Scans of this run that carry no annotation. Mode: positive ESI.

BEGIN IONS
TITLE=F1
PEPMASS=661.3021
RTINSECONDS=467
236.2403 6
266.2682 5
267.1668 5
311.2937 6
325.1743 6
326.2048 7
328.9939 5
331.2546 6
339.2880 5
341.1663 7
359.1992 13
362.2646 5
370.1797 5
375.2946 6
377.2034 5
405.3118 5
423.9021 8
455.1350 6
479.3215 5
488.3387 5
490.2385 6
494.2564 6
521.1305 6
523.5257 7
542.2856 6
563.0134 5
575.3668 6
595.2751 7
602.4467 5
605.2370 24
606.2658 15
613.3060 7
620.3292 5
625.3418 11
659.3811 7
661.3009 100
END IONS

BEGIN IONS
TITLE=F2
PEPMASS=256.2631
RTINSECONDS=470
166.0715 12
172.1761 14
226.1427 12
229.1280 13
256.2613 100
END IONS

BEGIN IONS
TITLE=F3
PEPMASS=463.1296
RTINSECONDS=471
168.0135 12
188.1127 9
209.0343 16
211.0054 12
223.0633 12
225.0438 47
226.0459 24
227.0303 31
228.0418 17
268.0000 13
281.0493 48
283.0245 12
297.2369 13
299.0601 100
300.0612 15
301.0603 21
302.0572 14
304.9807 12
305.1791 11
308.9497 5
317.1798 12
318.1338 21
341.0276 17
343.2188 8
355.1162 17
356.0685 24
357.2266 13
369.2395 9
423.2778 21
428.1974 6
442.1903 12
446.2251 15
447.3554 8
449.0986 16
END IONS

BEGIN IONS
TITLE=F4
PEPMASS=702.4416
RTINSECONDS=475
184.0737 44
184.1529 15
191.1196 12
209.1184 10
211.1319 81
212.1375 23
213.1399 10
229.1429 100
256.8533 10
321.1696 39
326.1923 10
329.2290 9
337.1578 12
339.1046 14
339.1761 33
340.1805 12
355.0731 11
357.1919 54
382.6808 14
385.7830 16
403.2114 17
404.2424 11
421.2610 16
439.2654 48
440.2710 47
457.2779 39
457.3197 11
459.6745 9
476.6661 9
561.4815 68
562.4858 17
614.3838 10
633.0412 16
642.0167 9
645.8342 10
685.4193 14
END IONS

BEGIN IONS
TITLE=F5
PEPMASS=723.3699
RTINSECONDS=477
184.0741 9
233.0894 8
263.2273 5
308.2185 10
311.2915 8
340.3143 5
369.7161 8
389.3099 6
412.1814 9
419.2466 3
425.0393 6
457.1070 8
481.2861 4
489.0238 5
497.2787 4
498.1196 6
513.2346 9
519.2601 3
520.7421 5
540.4642 11
541.4592 4
576.4924 4
579.3591 5
587.4848 5
606.5328 5
613.3243 6
660.3768 6
661.3206 7
664.4661 9
671.4185 4
677.2823 6
690.5782 8
705.8254 3
707.4051 4
708.3963 3
723.3732 100
END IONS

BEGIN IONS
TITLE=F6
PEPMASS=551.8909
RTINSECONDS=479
215.1564 26
222.0322 36
233.1752 23
235.1264 23
269.2224 24
318.0532 18
319.1934 18
330.1859 22
331.2171 44
340.3237 43
343.8149 13
346.9895 23
357.2183 16
363.2339 16
367.1127 15
371.2355 22
372.2438 18
389.2506 58
425.2100 23
429.2991 21
447.2875 100
456.9649 23
482.2909 57
483.3105 20
486.1922 17
496.2850 19
501.2342 30
503.3162 40
505.3281 30
511.2981 25
519.2556 19
534.2793 19
549.4393 23
550.2631 16
END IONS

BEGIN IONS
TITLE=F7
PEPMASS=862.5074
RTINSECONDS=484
204.2216 10
217.1708 7
257.1349 10
262.0459 9
290.0901 9
290.9250 5
304.9181 9
308.0666 6
415.2664 6
433.3300 7
437.1916 5
481.2971 14
482.2914 8
501.3595 6
502.3300 8
527.2181 7
599.5072 41
600.4942 10
603.5435 6
604.5384 8
615.5069 8
620.4779 6
621.4853 39
622.4794 19
728.9426 6
745.3766 6
745.4867 43
746.4755 34
747.4830 15
802.5336 5
804.0028 6
804.5524 100
805.5474 43
806.5662 19
826.4546 7
862.4977 7
END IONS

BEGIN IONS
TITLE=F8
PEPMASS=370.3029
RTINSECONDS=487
200.9721 17
206.0944 10
229.1936 11
239.1348 6
264.2722 10
266.2773 8
284.1777 8
294.2688 9
296.2976 13
309.3296 7
322.2921 8
323.2726 4
336.1699 9
337.2108 8
355.2126 17
368.1872 6
370.3075 100
END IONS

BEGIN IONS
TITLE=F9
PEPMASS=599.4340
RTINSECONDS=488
319.1917 20
320.2035 4
321.1994 3
321.2234 4
337.2039 100
338.2112 23
353.1960 3
355.2141 19
END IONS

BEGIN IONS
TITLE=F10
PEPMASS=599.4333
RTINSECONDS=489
303.2096 4
319.1958 25
320.2057 6
321.2269 7
337.2048 100
338.2084 15
339.2195 4
355.2140 28
439.2407 4
485.3175 4
590.2549 3
END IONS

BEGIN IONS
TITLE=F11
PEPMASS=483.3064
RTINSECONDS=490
205.1599 3
245.0686 3
282.2769 2
296.3293 3
300.2799 2
300.7822 2
307.1665 2
319.1874 2
325.2140 4
337.2062 3
340.3158 3
351.1862 3
352.1975 2
355.2298 9
355.3918 4
356.2260 9
357.2385 43
357.3096 5
358.2405 9
363.2199 3
364.1989 2
371.8029 3
375.2454 3
376.2551 4
409.2135 2
423.2847 2
447.2819 2
447.3120 4
448.2935 3
481.2921 7
483.3085 100
END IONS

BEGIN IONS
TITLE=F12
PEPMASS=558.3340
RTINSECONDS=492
191.1719 8
196.8644 10
211.1714 14
233.1761 8
239.1404 100
240.1466 22
245.2430 6
256.0073 7
266.1677 9
307.1693 14
319.1814 8
335.1838 9
343.1568 8
343.2088 39
344.2061 31
356.1882 10
363.3285 6
380.2995 10
385.2083 7
422.2927 7
463.2677 7
464.2693 7
497.2874 5
499.1229 6
502.3171 9
515.3352 16
539.2937 4
543.4831 4
END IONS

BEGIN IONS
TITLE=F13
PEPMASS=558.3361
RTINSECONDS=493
184.0728 17
224.1433 22
234.1136 14
239.1396 100
240.1442 17
255.0635 14
263.3163 15
265.0039 16
266.1353 19
266.1672 15
313.1608 15
333.1572 9
335.1684 11
340.3231 9
343.2025 98
344.2125 16
357.1442 14
360.2028 14
367.3418 11
447.2702 14
464.2671 13
496.0485 5
502.1712 13
503.3422 13
506.8035 8
509.3882 12
525.3713 12
541.3506 12
556.4308 10
END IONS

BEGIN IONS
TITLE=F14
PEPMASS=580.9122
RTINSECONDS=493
232.9615 37
233.1810 64
237.0278 41
275.2333 38
299.1184 33
313.1900 29
319.2006 48
332.2054 61
337.2345 41
347.1907 41
352.2067 29
371.2360 39
389.2403 94
397.3733 49
425.3008 41
431.2895 45
439.9480 36
441.3519 34
445.2687 34
446.2540 32
447.2879 89
448.2996 30
465.2803 41
503.3169 39
505.3394 100
505.4774 39
506.3133 48
524.3736 37
541.8692 40
564.3985 44
578.3794 58
579.3474 30
END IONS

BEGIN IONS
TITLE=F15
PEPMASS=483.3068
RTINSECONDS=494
191.1068 6
193.0919 8
207.0272 5
225.0346 2
227.0209 5
228.9995 4
243.1748 8
286.1176 5
329.1769 4
354.2513 7
355.2214 6
357.2401 66
357.3592 3
358.2350 6
358.3123 5
362.9427 3
375.2516 5
393.0793 4
397.2288 6
439.0081 4
466.3352 4
480.3640 5
481.2961 11
481.3428 2
483.3064 100
END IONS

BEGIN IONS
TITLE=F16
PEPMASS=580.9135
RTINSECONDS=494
184.0689 29
234.1823 19
256.8179 37
271.2376 24
282.2949 46
296.1801 42
323.0465 48
331.2227 31
357.3085 25
361.2286 26
389.2530 100
420.1336 28
425.3111 34
447.2937 59
447.3387 13
450.3129 32
463.4638 25
466.2294 25
476.2562 32
487.3246 24
499.5511 22
502.3349 64
504.3364 33
505.3509 40
506.3364 17
530.3527 31
547.0743 47
555.5176 23
560.3358 22
562.2791 25
563.3085 30
563.3813 31
564.1904 19
573.2338 20
578.5470 33
END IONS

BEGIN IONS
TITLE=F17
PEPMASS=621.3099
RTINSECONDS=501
204.1405 2
231.2123 2
255.2044 2
271.1540 3
274.9335 4
284.1418 2
284.1861 2
329.9471 2
337.3246 1
338.2079 2
339.0998 2
355.2103 2
363.2676 2
377.0824 2
378.0841 1
392.2004 4
399.1309 2
415.1335 1
415.3228 2
418.3455 1
433.1510 14
435.1551 3
456.1597 2
493.2372 2
523.4603 2
563.2791 2
565.2457 14
565.3727 2
566.2271 2
566.6133 1
567.2576 3
592.2792 2
618.3827 2
619.0858 2
619.3793 3
621.3069 100
END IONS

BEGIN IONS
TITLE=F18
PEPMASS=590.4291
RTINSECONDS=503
177.0556 64
186.1302 38
208.1392 64
212.0488 69
235.2535 66
245.1808 32
267.1678 49
278.1405 50
280.1563 74
284.0637 83
305.8997 58
309.2640 77
333.2083 33
335.1660 49
355.2761 100
356.2683 68
358.2013 61
367.2776 68
394.2504 69
399.3956 48
421.1659 26
428.3268 83
449.2057 60
453.3224 39
467.3011 71
479.2598 38
526.1508 46
528.3116 22
530.3339 78
531.3508 30
532.3472 79
571.1650 26
572.2985 49
576.4592 41
END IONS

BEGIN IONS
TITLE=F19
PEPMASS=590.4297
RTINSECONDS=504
188.1416 49
216.1415 92
234.1324 78
234.2208 62
260.1211 42
281.1531 39
291.2116 35
294.9370 74
303.2260 55
327.3010 64
336.2126 66
355.0007 37
355.2275 37
378.3084 56
392.3135 71
399.1306 53
443.3031 48
471.3410 39
476.2687 36
478.2327 45
478.3277 50
486.9823 53
491.0558 62
502.3289 51
504.3456 66
521.4260 30
530.2632 30
530.3414 91
531.3491 78
533.3264 37
556.4468 36
571.2166 41
573.4810 52
575.6262 48
587.4127 100
588.5636 31
END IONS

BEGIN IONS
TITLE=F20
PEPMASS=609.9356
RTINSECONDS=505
211.1237 15
224.0611 15
271.9772 20
272.1467 15
284.1812 24
315.2287 15
315.3070 18
326.1310 16
331.2012 45
341.0902 15
367.2744 16
378.3351 15
379.1642 16
389.2529 59
390.2455 29
407.2915 20
408.3240 21
423.2011 15
442.3359 22
445.2718 18
447.3067 27
448.3022 20
478.3110 18
481.3322 19
505.3391 43
526.5018 17
527.0670 15
549.4949 20
563.3798 31
564.3974 15
576.3408 18
583.8156 18
590.3710 16
592.4348 16
607.3496 100
608.3494 36
END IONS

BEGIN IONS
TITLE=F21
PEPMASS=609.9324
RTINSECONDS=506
205.0214 32
209.1156 27
241.0710 39
241.1489 41
255.1601 28
274.0923 26
275.1976 30
283.2563 34
301.2547 34
313.2739 32
327.1610 30
329.1827 29
331.1739 35
331.2157 41
345.1548 34
347.1790 35
365.2046 36
368.2130 25
368.2745 47
371.2629 28
389.2473 100
433.2935 36
447.2965 80
449.2910 30
451.3599 28
482.3882 40
509.3902 27
563.3684 32
565.3853 36
591.2623 28
595.4315 27
607.3459 61
607.3796 57
607.4728 26
608.3350 60
608.4002 69
END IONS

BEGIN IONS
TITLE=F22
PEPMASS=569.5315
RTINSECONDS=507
183.0897 15
242.1136 9
260.0673 5
263.1262 9
295.2026 8
313.2122 14
313.2837 11
314.1987 8
314.3091 10
319.1924 11
331.2197 34
331.3067 9
332.2122 6
333.2584 22
334.2584 15
339.0190 11
341.2866 8
343.0572 9
349.2254 18
377.0481 8
383.2541 8
385.1458 6
399.0305 29
404.1852 8
407.2869 13
414.0441 5
417.0302 6
454.2734 7
502.3386 26
532.3468 6
548.3676 6
551.5125 11
556.2133 7
567.3129 8
567.3397 8
569.5270 100
END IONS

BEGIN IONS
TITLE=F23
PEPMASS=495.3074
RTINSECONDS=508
184.0518 7
187.1482 9
188.9768 5
228.1791 8
228.2311 7
249.1436 5
257.9870 8
263.1849 5
279.2648 6
283.2578 18
284.2659 7
286.1482 11
317.2356 13
344.2033 11
355.2260 30
356.2238 9
374.2305 3
411.2467 7
413.1819 4
417.2312 6
433.1935 4
463.2761 7
492.2641 8
492.4242 7
493.3231 6
493.4298 9
495.3045 100
END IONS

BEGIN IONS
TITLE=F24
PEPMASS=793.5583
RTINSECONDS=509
184.0739 100
185.0753 17
295.1255 6
310.2692 6
381.2717 7
385.2137 7
411.3284 11
444.3063 6
450.2427 7
451.3573 6
551.2692 6
573.4811 6
575.5302 8
576.5007 10
577.5072 9
578.5414 6
599.5012 9
600.4926 7
616.3303 9
621.4789 25
622.5143 7
623.4801 7
708.5778 9
743.3250 8
745.4793 46
746.4839 15
782.5686 22
783.5795 19
784.5697 22
786.4846 9
789.4648 7
789.6194 14
790.4734 11
790.5591 8
790.6428 7
791.5315 7
END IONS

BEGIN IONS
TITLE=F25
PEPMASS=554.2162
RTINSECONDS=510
207.0336 23
209.0026 6
223.0623 78
224.0650 16
225.0444 46
225.0910 6
226.0452 17
227.0162 10
227.0512 10
239.1430 100
240.1506 23
243.0513 6
268.0005 7
268.9829 10
269.9824 7
281.0522 23
282.0555 13
285.0073 41
286.0081 21
287.0032 10
299.0612 71
299.1457 7
300.0580 10
303.0334 8
306.0172 7
316.1903 6
355.0697 81
356.0695 25
357.0637 34
357.1178 8
359.0298 8
360.0276 16
372.1295 6
373.0754 20
419.1743 7
554.2181 11
END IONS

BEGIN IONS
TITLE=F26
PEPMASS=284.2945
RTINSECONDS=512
202.0193 6
214.2188 11
246.2375 9
282.2417 9
284.2918 100
END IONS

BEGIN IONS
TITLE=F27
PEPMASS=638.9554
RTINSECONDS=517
233.1735 46
283.2561 39
288.1607 70
297.2896 35
308.2146 46
327.2257 33
329.1938 50
333.1613 33
335.2784 52
336.3309 68
381.2732 39
389.2533 100
390.2502 57
408.4147 47
411.3346 54
425.2992 46
447.2845 88
463.2944 44
469.1038 39
470.1238 55
484.3506 44
493.4661 43
500.3927 30
505.3440 68
523.3922 62
525.1764 57
554.3370 33
563.3575 59
577.3648 30
581.2371 86
582.2465 34
621.4359 74
633.1357 52
635.4430 53
636.1490 36
637.4339 59
END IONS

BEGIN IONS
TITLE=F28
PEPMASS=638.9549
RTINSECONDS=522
219.1499 47
233.1626 33
233.1821 57
277.1731 35
291.2078 95
291.2314 56
297.7666 41
312.3060 56
315.2343 34
324.0049 35
333.0097 52
334.1752 31
347.2266 42
384.2121 41
387.2322 43
389.2587 79
391.2507 39
447.2953 89
448.2998 32
449.2964 55
452.1426 31
505.3373 95
505.3716 80
519.3594 33
527.1882 33
529.3400 39
550.5028 34
554.4097 100
578.4088 33
615.2717 33
623.4176 34
635.4167 37
635.4830 31
636.4055 41
636.6373 32
637.3464 52
END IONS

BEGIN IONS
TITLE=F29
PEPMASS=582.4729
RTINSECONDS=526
219.1669 4
221.0940 4
231.2141 8
240.0948 4
255.1533 5
263.0178 3
281.2391 5
303.1594 4
311.2967 24
348.2194 5
352.1757 6
368.3546 100
368.8788 5
369.3502 16
394.3656 10
395.3856 4
415.2321 7
437.1475 4
450.4337 10
566.3165 5
580.4553 5
END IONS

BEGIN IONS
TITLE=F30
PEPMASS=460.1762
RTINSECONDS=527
205.1199 10
207.0737 6
209.1308 54
210.0952 11
210.1318 9
221.2231 12
222.2318 7
237.1293 100
238.1309 18
240.0161 5
251.1916 9
279.1752 9
283.2257 5
293.1908 69
297.8360 7
298.1964 10
300.0480 9
317.2411 9
328.0660 15
356.1121 43
393.1032 8
403.1221 15
404.1158 14
443.1150 7
460.1760 40
END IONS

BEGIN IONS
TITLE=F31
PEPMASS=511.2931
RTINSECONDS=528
216.1754 9
229.1542 10
232.9021 5
233.0092 11
234.1149 13
275.1080 20
307.1442 13
311.1488 6
313.2734 8
324.3163 7
337.2017 9
368.7945 5
384.3260 8
410.3417 11
423.4805 22
429.3262 14
461.2930 10
478.2923 9
494.2069 11
511.2903 100
END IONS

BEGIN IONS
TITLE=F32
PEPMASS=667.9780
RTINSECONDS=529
215.1459 72
219.1766 42
226.1611 41
234.2103 41
291.2187 33
302.1423 48
312.2869 47
313.1915 31
331.2038 36
350.2611 42
362.3369 49
367.2686 100
371.2444 39
386.1404 42
387.2382 40
390.2646 42
407.2941 25
429.2760 41
431.2043 31
447.2733 52
448.2979 84
451.3540 28
463.2748 32
479.3827 48
505.3398 28
550.3605 26
563.3821 45
613.3410 35
619.4013 50
664.4661 36
665.3275 43
665.4249 63
665.4884 95
666.3617 56
666.4283 56
666.4734 33
END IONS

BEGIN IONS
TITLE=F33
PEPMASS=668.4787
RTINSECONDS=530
175.1313 48
198.1163 40
217.1019 36
233.1751 43
235.2168 38
274.1584 34
280.2365 35
311.3256 36
313.6890 46
355.1826 32
361.1753 37
378.9560 33
389.2426 100
396.3857 42
401.0176 37
447.2986 92
458.3063 44
481.7363 44
487.3374 52
500.3134 37
500.3479 43
505.3387 80
506.3330 32
525.4399 31
563.3865 51
571.4749 34
573.2601 44
601.5092 41
605.4098 38
621.4180 62
657.4370 32
657.7805 41
661.4775 36
665.4689 74
666.4464 52
666.5042 48
END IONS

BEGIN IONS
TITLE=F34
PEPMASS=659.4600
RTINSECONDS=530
178.9612 62
184.0694 47
197.1151 58
231.1171 78
235.1859 37
239.1423 74
240.1453 42
253.1423 63
255.2259 40
269.2433 51
295.1888 42
323.1573 42
332.2517 71
371.2301 56
389.2605 48
447.2976 38
448.3102 61
456.2277 52
492.3430 42
505.3254 68
506.3299 88
516.3349 39
545.3751 86
554.3375 50
584.3287 37
619.4082 52
619.4404 41
621.4200 98
630.1655 40
639.3288 49
640.3195 51
657.3768 100
657.6158 39
END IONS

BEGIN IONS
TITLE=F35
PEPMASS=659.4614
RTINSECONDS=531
173.0175 19
184.0703 41
277.1993 20
289.1974 34
294.1366 29
299.1085 23
331.2162 24
334.1789 27
335.2236 23
338.3511 27
340.1446 21
344.0382 23
368.2712 19
376.3184 22
389.2457 29
410.2726 25
447.2995 100
459.3295 23
463.3218 19
481.4032 20
483.3650 20
498.4596 20
504.3456 24
505.3349 59
506.3248 23
546.3611 20
561.3425 23
563.3701 37
564.3812 23
565.3842 22
621.4193 65
622.4151 55
639.4284 26
656.5673 34
657.3924 96
657.4990 22
END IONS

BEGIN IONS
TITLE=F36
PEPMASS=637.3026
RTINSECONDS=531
173.0808 5
225.1160 6
227.1048 10
233.1631 4
235.2188 4
253.1202 5
267.1454 8
285.1985 6
311.2010 6
311.3029 5
336.2010 6
339.1830 7
361.1740 14
362.1777 5
385.0516 4
393.0846 12
413.0739 5
417.2685 6
418.2459 10
449.1465 20
452.3051 7
465.2868 7
473.2977 6
474.3095 6
480.3318 4
482.1257 4
502.3306 4
511.4023 4
525.1877 5
559.3336 4
574.3810 4
581.2327 4
630.8685 5
634.4002 4
635.5234 5
637.3073 100
END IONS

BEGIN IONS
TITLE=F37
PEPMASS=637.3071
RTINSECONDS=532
203.1404 12
211.1008 4
211.1543 4
239.1521 3
255.2458 4
283.1685 3
298.1649 3
309.1556 8
311.2052 4
313.1184 7
336.1705 4
337.0301 4
337.1805 4
342.0839 4
351.1791 5
361.2414 3
368.2001 4
393.0893 15
395.4072 3
417.2368 4
419.2494 3
440.2037 4
442.2875 4
449.1502 10
450.1527 5
469.1237 4
480.3376 3
539.1066 3
549.0325 5
555.4023 4
581.2392 14
602.4561 3
634.4730 4
635.3902 5
635.5396 5
637.3036 100
END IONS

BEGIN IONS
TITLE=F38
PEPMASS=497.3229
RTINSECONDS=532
177.1031 10
189.1670 13
257.2283 4
259.2422 20
323.1521 13
337.2410 9
355.2321 13
357.2403 41
358.2295 7
360.3028 3
400.2331 6
401.7853 10
408.0831 10
409.3548 6
432.5219 4
494.4941 8
495.3009 7
495.3411 12
497.3242 100
END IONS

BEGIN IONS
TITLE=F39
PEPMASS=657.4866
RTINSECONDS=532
123.9952 18
199.0996 23
233.1745 19
234.1752 22
241.2004 20
251.1792 17
313.1924 24
318.1857 20
323.2973 21
331.2079 17
331.2706 32
363.2537 17
372.2347 21
389.2627 45
390.2619 19
414.2993 21
429.2801 45
445.2832 35
447.2919 69
467.3110 18
488.2837 19
503.3050 21
505.3367 68
563.3732 45
571.3339 19
577.3347 18
599.5155 20
621.4100 30
622.4338 21
624.2505 21
636.4670 16
637.3204 35
638.3068 100
639.3107 28
639.4638 16
655.4064 32
END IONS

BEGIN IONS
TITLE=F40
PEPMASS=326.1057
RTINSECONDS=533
166.9815 32
179.7856 4
199.9653 100
200.9692 16
201.9612 42
238.8794 7
241.1940 21
241.2796 6
242.2527 50
243.2473 4
250.0239 8
257.2650 9
260.2581 6
275.1944 7
END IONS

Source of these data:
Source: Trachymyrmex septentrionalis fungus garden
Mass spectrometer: maXis
Extract: dichloromethane/methanol
Method: C18 reversed phase, ESI, maXis Q-TOF
Material: fungus garden
Dataset: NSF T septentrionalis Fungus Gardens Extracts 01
